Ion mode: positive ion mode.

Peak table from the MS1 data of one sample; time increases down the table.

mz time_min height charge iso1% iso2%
217.101 16.89 1.6e1 - - -
667.557 16.89 1.6e1 - - -
519.425 16.89 1.5e1 - - -
265.954 16.90 6.0e1 - - -
550.486 16.90 6.0e1 - - -
632.575 16.90 5.4e1 - - -
616.529 16.90 4.8e1 - - -
647.582 16.90 3.8e1 - - -
563.496 16.90 3.7e1 - - -
589.492 16.90 3.4e1 - - -
631.546 16.90 3.3e1 - - -
615.520 16.90 2.5e1 - - -
570.547 16.90 2.5e1 - - -
573.477 16.90 2.5e1 - - -
599.492 16.90 2.5e1 - - -
124.091 16.90 1.1e1 - - -
498.877 16.90 1.0e1 - - -
630.553 16.90 4.8e1 - - -
591.517 16.90 4.8e1 - - -
510.468 16.90 4.3e1 - - -
567.525 16.90 4.1e1 - - -
430.893 16.90 2.9e1 - - -
627.500 16.90 2.6e1 - - -
585.454 16.90 2.0e1 - - -
521.447 16.90 1.4e1 - - -
414.249 16.91 4.2e1 - - -
692.647 16.91 4.1e1 - - -
673.600 16.91 3.0e1 - - -
514.505 16.91 1.7e1 - - -
760.693 16.91 1.7e1 - - -
541.528 16.91 1.7e1 - - -
243.116 16.91 1.0e1 - - -
690.634 16.92 5.1e1 - - -
623.573 16.92 4.7e1 - - -
621.566 16.92 4.0e1 - - -
633.558 16.92 3.4e1 - - -
610.586 16.93 5.5e1 1 44 -
672.588 16.93 4.1e1 - - -
539.494 16.93 3.8e1 - - -
565.508 16.93 3.8e1 - - -
215.121 16.93 3.3e1 - - -
532.445 16.93 2.8e1 - - -
558.457 16.93 2.2e1 - - -
511.464 16.93 2.0e1 - - -
468.426 16.93 1.0e1 - - -
158.964 16.94 3.9e1 - - -
512.484 16.94 3.3e1 - - -
724.642 16.94 1.9e1 - - -
509.463 16.94 1.8e1 - - -
595.551 16.95 5.0e1 - - -
645.555 16.95 3.2e1 - - -
600.511 16.95 3.0e1 - - -
494.440 16.95 2.9e1 - - -
273.164 16.95 3.7e1 - - -
103.962 16.95 1.5e1 - - -
742.670 16.95 1.4e1 - - -
226.947 16.96 5.6e1 - - -
536.486 16.96 3.9e1 - - -
641.519 16.96 1.9e1 - - -
720.682 16.96 1.8e1 - - -
500.480 16.96 1.6e1 - - -
111.024 16.96 1.5e1 - - -
537.865 16.96 1.0e1 - - -
553.517 16.97 3.5e1 - - -
561.474 16.97 2.6e1 - - -
693.648 16.97 2.5e1 - - -
732.675 16.97 2.3e1 - - -
764.681 16.97 1.3e1 - - -
566.853 16.98 1.3e1 - - -
638.613 16.99 5.4e1 - - -
102.133 16.99 3.0e1 - - -
697.615 17.00 4.0e1 - - -
303.293 17.00 3.8e1 - - -
694.671 17.00 2.2e1 - - -
621.391 17.01 3.5e1 - - -
557.447 17.01 2.0e1 - - -
304.291 17.01 2.0e1 - - -
147.935 17.01 1.0e1 - - -
102.096 17.01 1.9e1 - - -
497.454 17.02 1.7e1 - - -
954.564 17.02 1.7e1 - - -
545.451 17.02 1.5e1 - - -
542.523 17.03 2.4e1 - - -
712.628 17.03 2.3e1 - - -
933.459 17.03 2.3e1 - - -
690.631 17.04 5.3e1 - - -
609.578 17.04 4.9e1 - - -
628.542 17.04 4.3e1 - - -
789.461 17.04 3.6e1 - - -
686.592 17.04 3.4e1 - - -
215.124 17.04 2.8e1 - - -
933.436 17.04 2.7e1 - - -
186.145 17.04 2.6e1 - - -
701.629 17.04 1.6e1 - - -
574.504 17.05 4.5e1 - - -
589.505 17.05 4.5e1 - - -
522.473 17.05 4.2e1 - - -
587.483 17.05 3.5e1 - - -
680.654 17.05 3.0e1 - - -
544.444 17.05 2.5e1 - - -
469.895 17.05 2.3e1 - - -
532.432 17.05 2.1e1 - - -
624.591 17.06 6.6e1 - - -
666.617 17.06 6.4e1 - - -
616.526 17.06 6.3e1 - - -
658.578 17.06 5.9e1 - - -
605.529 17.06 5.7e1 - - -
623.581 17.06 4.4e1 - - -
575.493 17.06 4.3e1 - - -
391.270 17.06 2.6e1 - - -
399.287 17.06 2.3e1 - - -
494.431 17.06 2.0e1 - - -
674.611 17.06 6.4e1 - - -
588.508 17.06 5.7e1 - - -
536.486 17.06 5.3e1 - - -
553.505 17.06 4.9e1 - - -
633.554 17.06 4.7e1 - - -
427.273 17.06 4.1e1 - - -
655.536 17.06 2.4e1 - - -
504.424 17.06 2.1e1 - - -
562.501 17.07 6.4e1 - - -
602.525 17.07 6.4e1 - - -
690.621 17.07 4.9e1 - - -
565.515 17.07 4.4e1 - - -
560.483 17.07 4.3e1 - - -
546.460 17.07 4.2e1 - - -
694.642 17.07 4.2e1 - - -
631.557 17.07 4.1e1 - - -
718.651 17.07 3.8e1 - - -
512.490 17.07 3.5e1 - - -
509.439 17.07 1.9e1 - - -
691.633 17.08 3.1e1 - - -
634.822 17.08 2.2e1 - - -
368.370 17.09 4.6e1 1 33 -
526.505 17.09 3.9e1 - - -
537.493 17.09 3.6e1 - - -
663.622 17.09 3.6e1 - - -
572.476 17.09 3.4e1 - - -
599.477 17.09 3.0e1 - - -
558.466 17.09 2.8e1 - - -
742.447 17.09 2.6e1 - - -
103.959 17.09 1.6e1 - - -
452.389 17.09 1.0e1 - - -
704.637 17.10 5.3e1 - - -
658.569 17.10 4.7e1 - - -
273.154 17.10 4.6e1 - - -
615.511 17.10 3.9e1 - - -
752.474 17.10 3.3e1 - - -
539.505 17.10 3.2e1 - - -
541.510 17.10 3.0e1 - - -
640.538 17.10 2.9e1 - - -
719.671 17.10 2.0e1 - - -
530.431 17.10 1.9e1 - - -
742.664 17.10 1.8e1 - - -
485.331 17.10 1.7e1 - - -
591.515 17.11 5.3e1 - - -
656.559 17.11 4.7e1 - - -
443.300 17.11 3.8e1 - - -
615.525 17.11 3.3e1 - - -
525.482 17.11 2.9e1 - - -
730.657 17.11 2.8e1 - - -
821.469 17.11 1.5e1 - - -
465.376 17.11 1.5e1 - - -
639.590 17.12 5.4e1 - - -
617.534 17.12 5.1e1 - - -
601.506 17.12 4.2e1 - - -
629.520 17.12 4.0e1 - - -
714.641 17.12 3.9e1 - - -
523.476 17.12 3.2e1 - - -
566.845 17.12 2.4e1 - - -
326.858 17.12 2.2e1 - - -
801.498 17.12 2.2e1 - - -
734.743 17.12 2.1e1 - - -
482.447 17.12 1.9e1 - - -
579.520 17.12 5.4e1 - - -
430.890 17.12 5.0e1 - - -
670.578 17.12 4.1e1 - - -
643.544 17.12 3.8e1 - - -
732.670 17.12 3.4e1 - - -
627.512 17.12 3.1e1 - - -
304.958 17.12 2.9e1 - - -
653.633 17.12 2.6e1 - - -
611.485 17.12 2.3e1 - - -
444.311 17.12 1.5e1 - - -
688.614 17.13 6.6e1 - - -
678.624 17.13 6.4e1 - - -
607.550 17.13 5.7e1 - - -
637.596 17.13 5.2e1 - - -
574.496 17.13 5.1e1 - - -
182.191 17.13 3.1e1 - - -
584.460 17.13 3.1e1 - - -
747.483 17.13 2.5e1 - - -
480.414 17.13 2.2e1 - - -
692.643 17.14 5.9e1 - - -
642.536 17.14 5.2e1 - - -
672.593 17.14 5.1e1 - - -
215.122 17.14 3.4e1 - - -
391.265 17.14 1.7e1 - - -
497.462 17.14 1.5e1 - - -
705.783 17.14 1.5e1 - - -
